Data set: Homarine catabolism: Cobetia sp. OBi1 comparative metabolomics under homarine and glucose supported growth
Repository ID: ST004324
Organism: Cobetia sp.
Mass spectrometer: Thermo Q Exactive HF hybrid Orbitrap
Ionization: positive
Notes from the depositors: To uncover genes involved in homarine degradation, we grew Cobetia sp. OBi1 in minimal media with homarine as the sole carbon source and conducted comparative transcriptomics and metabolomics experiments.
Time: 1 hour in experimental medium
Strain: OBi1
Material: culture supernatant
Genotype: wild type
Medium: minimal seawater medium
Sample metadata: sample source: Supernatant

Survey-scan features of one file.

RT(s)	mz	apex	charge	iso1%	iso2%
1067	130.098	2.8e4	-	-	-
1067	292.971	1.7e4	-	-	-
1067	224.979	1.6e4	-	-	-
1068	370.983	3.0e4	-	-	-
1068	240.957	1.7e4	-	-	-
1069	144.102	1.8e4	-	-	-
1070	179.990	1.8e4	-	-	-
1071	164.128	1.9e4	-	-	-
1073	130.159	1.2e5	-	-	-
1075	195.123	1.9e4	-	-	-
1077	102.014	1.7e4	-	-	-
1078	123.007	1.9e4	-	-	-
1082	101.985	1.6e4	-	-	-
1084	122.007	9.2e4	-	-	-
1085	101.072	1.3e5	-	-	-
1087	179.990	2.0e4	-	-	-
1088	94.046	5.7e4	-	-	-
1089	71.061	1.3e5	-	-	-
1089	75.101	1.1e5	-	-	-
1090	118.087	1.4e5	-	-	-
1091	122.082	9.5e4	-	-	-
1092	170.998	2.0e4	-	-	-
1093	308.948	2.0e4	-	-	-
1097	398.041	1.7e4	-	-	-
1098	84.064	1.5e5	-	-	-
1099	71.061	1.1e5	-	-	-
1101	311.945	2.2e4	-	-	-
1104	359.923	1.7e4	-	-	-
1106	194.006	1.8e4	-	-	-
1108	107.061	3.2e4	-	-	-
1108	432.239	2.3e4	-	-	-
1109	98.072	1.0e5	-	-	-
1109	96.056	6.7e4	-	-	-
1109	120.056	4.1e4	-	-	-
1109	85.052	3.1e4	-	-	-
1109	86.097	2.9e4	-	-	-
1109	536.166	2.1e4	-	-	-
1109	97.051	2.1e4	-	-	-
1109	297.050	1.9e4	-	-	-
1109	144.081	1.8e4	-	-	-
